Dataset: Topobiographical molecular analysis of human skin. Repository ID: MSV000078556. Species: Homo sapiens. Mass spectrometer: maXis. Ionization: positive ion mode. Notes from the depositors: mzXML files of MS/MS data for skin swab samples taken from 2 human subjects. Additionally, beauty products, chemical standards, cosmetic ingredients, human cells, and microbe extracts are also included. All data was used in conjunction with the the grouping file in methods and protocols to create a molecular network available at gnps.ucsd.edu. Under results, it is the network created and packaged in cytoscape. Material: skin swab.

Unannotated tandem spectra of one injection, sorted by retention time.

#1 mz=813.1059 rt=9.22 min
strong (>30%): 813.0979 811.1168 810.6181 810.1207 809.6104
medium (5-30%): 810.8264 809.6965 804.6028 802.1121 801.6072 801.1214 793.5674 644.5409 643.5192 603.3467 589.4900 561.4530 445.3102 387.2737 371.2370 283.2613 233.1779 231.1944 173.1533 118.0940 117.0912 116.0798 115.1125

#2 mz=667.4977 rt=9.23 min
strong (>30%): 667.4918 665.5150 665.0137 664.5120
medium (5-30%): 658.4711 657.0030 656.4979 655.9930 173.1536 115.1126
weak (<5%): 658.9765 349.2583 347.2856 327.7568 269.7172 231.1955 203.1698 117.0916

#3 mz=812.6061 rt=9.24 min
strong (>30%): 812.5952 810.6163 810.1160 809.6151
medium (5-30%): 810.5057 808.9799 808.6740 795.5326 737.4888 485.3515 429.2776 403.1381 369.2628 311.2134 289.2430 283.2664 233.1748 231.1946 176.1387 175.1342 173.1526 117.0887 115.1107
weak (<5%): 811.0043 809.8270 809.3889 802.0944 185.1349

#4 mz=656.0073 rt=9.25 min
strong (>30%): 653.5441 289.2345 233.1808 231.1958 173.1540 117.0901 115.1116
medium (5-30%): 652.5496 589.4830 587.4627 429.2914 411.3604 406.3217 403.2378 401.2321 385.8081 379.2407 373.2210 327.7588 309.2772 301.2220 298.7411 283.2651 270.2233 269.7192 243.1767 175.1440 174.1609

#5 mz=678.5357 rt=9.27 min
strong (>30%): 678.5257 675.9728
medium (5-30%): 676.6082 676.5288 675.5429 675.4702 674.9731 671.9922 669.9936 664.4597 663.4504 614.6167 600.4207 415.3199 365.1372 361.2317 339.2460 338.1326 298.2732 297.2806 283.2603 280.2626 271.1442 256.2368 255.2318 227.1986 173.1516 107.0869

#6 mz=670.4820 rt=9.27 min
strong (>30%): 667.9941 667.4912 666.9907
medium (5-30%): 668.4933 173.1533 115.1105
weak (<5%): 659.4875 658.4697 369.2609 272.2000 233.1731

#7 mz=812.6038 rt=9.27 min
strong (>30%): 812.5938 810.6176 810.1177 809.6143
medium (5-30%): 810.5236 808.8443 763.2424 646.4374 643.5332 283.2623 233.1759 231.1949 175.1326 173.1533 117.0919 115.1084
weak (<5%): 809.8680 801.5888 729.5360 615.0900 284.2802 281.0964 259.1700 227.1046 214.1549 185.1376 177.0834 115.0774

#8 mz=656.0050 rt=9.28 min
strong (>30%): 655.9961 173.1539
medium (5-30%): 654.4799 653.4938 502.3765 473.8506 472.8823 443.8392 385.7952 373.3094 359.2613 356.7827 337.2691 327.7570 311.2149 309.2819 299.2411 298.7398 283.2639 272.1984 269.7204 251.1837 250.1989 241.1947 233.1751 231.1941 175.1349 117.0926

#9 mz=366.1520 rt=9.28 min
strong (>30%): 323.2025 266.7166 206.1419 184.8861 148.0872 145.1000 111.1175

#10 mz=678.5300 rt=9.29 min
strong (>30%): 678.5291 283.2615
medium (5-30%): 676.9653 676.5956 676.4710 676.3618 675.9834 675.4952 674.9651 670.4983 663.4555 551.3273 495.2651 444.3503 421.2931 398.4373 366.1378 365.1310 357.7711 337.1059 280.2663 279.2640 262.2491 255.2335 231.1946 199.1685 183.1035 117.0909

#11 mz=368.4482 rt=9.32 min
strong (>30%): 366.1436
medium (5-30%): 366.1988 365.1267 317.2222 244.1090 133.0928

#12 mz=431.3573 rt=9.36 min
strong (>30%): 431.3521 167.0693
medium (5-30%): 429.3748 413.3423 291.3085 277.2849 263.1600 221.1126 193.2009 193.0820 191.0696 189.0950 175.0784 168.0731 165.0906 165.0494
weak (<5%): 403.3594 376.2997 276.2057 265.1829 236.1665 231.1431 219.1389 149.0953 149.0589 139.1534 137.0961 137.0590

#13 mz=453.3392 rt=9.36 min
strong (>30%): 453.3324
medium (5-30%): 451.4285 451.2243 434.3446 407.3458 309.1788 285.1519 239.1482 205.1154 187.0391 183.1249 133.0835 128.1260 126.1466 121.0653
weak (<5%): 381.3322

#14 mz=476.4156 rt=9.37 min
strong (>30%): 431.3514
medium (5-30%): 459.3097 433.3605 432.4449 432.3560 333.2513 207.1051 190.1003 189.1009 167.0712 161.0587 151.0767 127.1109 109.0647 93.0696
weak (<5%): 343.2595 319.1760 217.1169 203.1043 137.0587 123.0792

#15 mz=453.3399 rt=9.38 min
strong (>30%): 453.3333 187.0369
medium (5-30%): 434.2085 195.1182 188.0405
weak (<5%): 451.4180 435.3568 433.4051 418.3441 415.2715 413.1876 407.3368 406.3672 405.3567 389.1623 352.3655 255.0670 248.2202 239.1563 205.1897 178.1207 175.0171 151.8831 107.0684 97.1078

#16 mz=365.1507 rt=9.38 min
strong (>30%): 237.0230 151.0915 105.0333

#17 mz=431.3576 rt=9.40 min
strong (>30%): 431.3513 429.3730 165.0908
medium (5-30%): 429.3222 413.3383 370.3653 361.2735 303.2338 275.1992 271.2033 263.1669 234.1242 233.1275 223.1256 221.1177 219.1344 217.1243 207.1007 189.0887 167.0993 167.0689 163.1158 151.0757 149.0930 146.1077 137.0583 107.0890 97.1000

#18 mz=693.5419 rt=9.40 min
strong (>30%): 691.6362 691.5137 690.5441 688.4818 686.0344 685.5222 685.0151 435.2739 405.2607 382.2980 377.2297 313.1914 309.2866 283.2615 268.2581 255.2331 231.2002 215.1268 175.1218 173.1528 153.0935 151.1147 150.1436 128.0632 118.0979 117.0932 115.1129 111.1154

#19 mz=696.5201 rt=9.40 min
strong (>30%): 694.5343 694.0314 693.5308
medium (5-30%): 693.6402 692.6592 688.9513 688.4818 686.0209 685.5202 685.0102 678.6282 444.2962 429.2834 411.3711 356.7794 298.7395 284.2622 256.2337 231.1937 209.2250 175.1639 175.1321 173.1544 171.1352 149.1354 117.0901 115.1117

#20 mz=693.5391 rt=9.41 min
strong (>30%): 693.5302
medium (5-30%): 685.5145 255.2335 175.1319 173.1528 117.0908 116.1159
weak (<5%): 691.6351 691.4871 690.6232 690.5342 690.4812 688.0123 686.0140 685.0275 371.2344 369.2597 356.7794 308.2973 298.7379 283.2626 281.2412 280.2699 233.1743 119.0916 115.1132 115.0754 95.0500

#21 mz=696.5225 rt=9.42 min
strong (>30%): 694.5355 694.0318 693.5324
medium (5-30%): 694.4306 687.9967 686.0159 685.5216 685.0300 626.9962 602.4397 591.4890 429.3173 289.2372 233.1755 173.1546 117.0894 115.1093 115.0733
weak (<5%): 693.6882 689.7657 659.4740 615.4974 301.7331 114.0646

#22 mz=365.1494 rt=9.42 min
strong (>30%): 363.1693 243.1016 237.2313 191.0105 141.1127 121.0676

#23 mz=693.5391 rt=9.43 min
strong (>30%): 693.5326
medium (5-30%): 685.0167 173.1534 117.0910 115.1123
weak (<5%): 691.6254 691.5012 690.6213 687.9924 686.5205 686.0173 685.5191 563.3709 543.3885 429.2854 387.2668 298.2726 291.2141 289.2385 284.2646 283.2624 269.7180 255.2341 233.1773 231.1962 175.1346 174.1558 157.1252

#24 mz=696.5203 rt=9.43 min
strong (>30%): 696.5132 694.5359 694.0322 693.5328
medium (5-30%): 685.5147 685.0143 173.1535 117.0919 115.1117
weak (<5%): 693.6006 686.0237 615.5001 511.3785 447.2959 427.2904 405.3208 371.2414 291.2148 289.2388 233.1751 231.1962 175.1350

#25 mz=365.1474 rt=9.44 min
strong (>30%): 338.7257 243.0946 171.1327 150.0634

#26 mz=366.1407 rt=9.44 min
strong (>30%): 366.1380
medium (5-30%): 364.3450 243.1042 153.0862 140.9796 133.0850

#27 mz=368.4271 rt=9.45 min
strong (>30%): 368.4255
medium (5-30%): 366.1412
weak (<5%): 366.4142 366.2662 365.1405 359.6883 321.2079 314.2867 260.1888 199.0200 147.0464 133.0837 114.9667

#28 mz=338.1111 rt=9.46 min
strong (>30%): 338.1083
medium (5-30%): 336.1799

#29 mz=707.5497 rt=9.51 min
strong (>30%): 707.5486 705.6077 704.5988 281.2463
medium (5-30%): 706.0084 705.4803 704.9976 704.8481 704.5057 704.4648 703.9898 700.4845 674.7885 640.4890 639.4883 468.7361 365.1393 309.2757 309.1965 253.2033 241.2132 233.1759 191.1780 174.1575 174.0735 121.1025 115.1166 95.0887

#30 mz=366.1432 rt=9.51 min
strong (>30%): 366.1395
medium (5-30%): 347.2155 336.8799 319.2793 264.2386 215.1558

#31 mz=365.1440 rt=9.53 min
strong (>30%): 243.1006 211.1330 132.0993 106.0361

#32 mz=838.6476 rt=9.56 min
strong (>30%): 838.6359 173.1566
medium (5-30%): 837.1106 836.7289 836.0813 836.0123 835.0868 732.2619 672.4569 655.3577 588.4717 587.4531 521.3943 512.8541 509.3347 429.2763 347.2836 309.2857 291.2208 253.2131 243.1689 231.1975 231.1314 214.1540 157.1195 117.0932 115.1145 95.0830

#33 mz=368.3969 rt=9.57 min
strong (>30%): 366.1425
medium (5-30%): 287.2681 268.2679 144.0626 115.0968 113.0583 106.0853

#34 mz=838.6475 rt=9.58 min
strong (>30%): 838.6402
medium (5-30%): 836.6449 835.6880 834.6893 820.6320 760.5873 587.4655 561.3976 482.3780 451.3731 437.2924 405.3090 350.2529 291.2140 249.2112 243.1751 233.1763 232.1968 231.1981 204.1262 175.1338 174.1490 173.1538 157.1282 141.1259 127.0753 117.0922 115.1107

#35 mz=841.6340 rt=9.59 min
strong (>30%): 839.6402 839.1379 838.6382
medium (5-30%): 839.4997 837.9071 837.6113 820.3074 771.6440 704.6171 657.5407 588.4516 503.8755 473.2628 472.8564 407.3141 371.2576 369.2644 291.2135 290.2340 214.1628 212.1860 185.1270 175.1367 173.1561 155.1101 117.0895 116.1164 115.1129

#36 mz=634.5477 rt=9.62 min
strong (>30%): 338.2761 337.2757
medium (5-30%): 632.5688 620.5099 618.5173 617.5118 602.5116 601.5168 599.5054 339.2876 335.2607 312.2980 305.2377 301.2218 283.2674 275.2364 269.2485 263.2338 245.2275 233.2213 229.2006 227.2064 199.1347 123.1126 121.0995 109.1021 107.0868 93.0773

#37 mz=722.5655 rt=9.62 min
strong (>30%): 720.6322 719.4323 715.0378 640.4877 639.4908 283.2625 282.2587 119.0876 117.0906
medium (5-30%): 714.5585 657.4684 581.4562 580.3589 375.2130 346.2564 340.3662 285.2560 284.2625 270.0647 269.7250 231.2041 169.0864 149.1341 141.1209 118.0955 115.1089 107.9671

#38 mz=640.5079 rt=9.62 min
strong (>30%): 640.4999
medium (5-30%): 638.6073 602.5170 593.4886 461.3786 410.3470 382.2625 368.2558 346.2712 340.3405 340.2852 339.2848 338.2777 337.3140 337.2714 312.1539 309.2767 300.2840 283.1613 282.2420 271.2422 269.7120 265.2574 249.1323 182.1094 128.0743 112.0877 105.0709

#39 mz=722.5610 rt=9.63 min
strong (>30%): 722.5522
medium (5-30%): 720.6296 714.5511 714.0432 639.4977 289.2398 283.2645 233.1764 173.1554 118.0949 117.0924 116.1141 115.1117
weak (<5%): 719.6166 719.5193 707.5967 641.4976 640.4941 575.3505 422.3383 330.7483 309.2803 301.2104 251.1841 235.1777

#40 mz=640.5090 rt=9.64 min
strong (>30%): 638.9701 638.6161 637.5904 637.5360 629.8962 625.4582 605.4762 602.5278 398.3301 385.2343 372.2191 340.2964 339.2824 337.2732 310.2833 293.1725 286.2106 273.1842 271.1736 265.2639 265.1635 213.0721 164.0803 155.0726 135.1142 135.0864 117.0113 95.0837

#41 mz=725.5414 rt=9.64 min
strong (>30%): 725.5323 723.5558 723.0502 722.5519
medium (5-30%): 722.3063 721.6396 721.5298 716.5219 714.5398 714.0557 656.4769 642.5143 641.4985 640.4899 639.5019 617.4095 385.8003 335.2506 328.2726 289.2340 284.2664 283.2664 233.1789 175.1310 173.1537 159.1400 117.0916 115.1108

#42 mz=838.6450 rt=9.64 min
strong (>30%): 838.6356
medium (5-30%): 836.6951 835.7084 834.6877 831.1493 830.6316 830.1364 769.6489 639.4728 445.3059 387.2739 327.7539 311.2905 311.2228 310.2819 255.1621 233.1729 231.1912 205.1896 175.1369 174.1615 174.1460 173.1544 166.1266 117.0921 116.1173 115.1128 115.0739

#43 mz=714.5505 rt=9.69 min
strong (>30%): 714.5408 173.1535 117.0897
medium (5-30%): 712.9818 711.5755 708.1566 463.3585 452.8693 401.2320 385.8162 367.2764 359.2546 357.2973 356.7751 347.2761 327.7795 298.7351 295.2644 281.2552 270.2200 269.7165 233.1753 231.1968 175.0929 174.1567 164.1543 115.1144 101.0617

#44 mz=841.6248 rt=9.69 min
strong (>30%): 841.6150 839.6394 839.1351 838.6339
medium (5-30%): 733.4941 433.3058 343.2446 311.2149 291.2172 233.1745 231.1983 173.1546 117.0898 115.1137 99.0808
weak (<5%): 839.9196 837.9733 602.4348 304.6999 292.1985 265.2188 249.2010 236.0904 232.2004 176.1427 175.1586 175.1268 159.1420

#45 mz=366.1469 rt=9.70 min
strong (>30%): 287.2814 243.1081 215.1822 129.9873 125.1306

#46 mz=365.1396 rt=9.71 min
strong (>30%): 365.1367
weak (<5%): 300.8704 278.9189 264.1838 255.2037 243.0983 225.1675 219.0786

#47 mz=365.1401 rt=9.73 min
strong (>30%): 365.1361
weak (<5%): 363.1768 244.0997 243.1073 209.0898 179.0958 151.1001 139.0739 137.1323

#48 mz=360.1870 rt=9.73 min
strong (>30%): 163.0755
medium (5-30%): 358.3132 357.3429 341.2953 221.1166 187.1313 164.0758 155.1049 105.0349

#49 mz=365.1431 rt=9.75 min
strong (>30%): 363.2015 243.1041 179.0944 163.0710 131.1117 109.1022

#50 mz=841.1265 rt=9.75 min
strong (>30%): 839.1380 838.6370
medium (5-30%): 837.7026 837.1990 830.1255 653.4703 618.5367 545.4720 540.4086 507.4516 487.3356 486.3442 424.3168 407.3063 335.2435 311.2101 299.2344 252.1858 233.1748 226.9430 225.1585 203.1727 186.1318 173.1547 159.1420 117.0908 115.1123 115.0753

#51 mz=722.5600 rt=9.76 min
strong (>30%): 722.5515
medium (5-30%): 714.5375 283.2634 173.1550
weak (<5%): 720.6334 719.5958 717.0236 715.5420 715.0406 714.0402 705.5085 640.5065 603.4084 601.4371 519.4354 487.3231 429.2869 427.3042 414.8305 289.2395 269.7206 233.1776 231.1945 175.1328 117.0905 115.1112 97.0981

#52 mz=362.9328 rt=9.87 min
strong (>30%): 226.9511 163.0745 105.0329
medium (5-30%): 361.3263 343.1635 333.1246 316.1785 295.8940 247.1344 165.0828 164.0766 158.9639
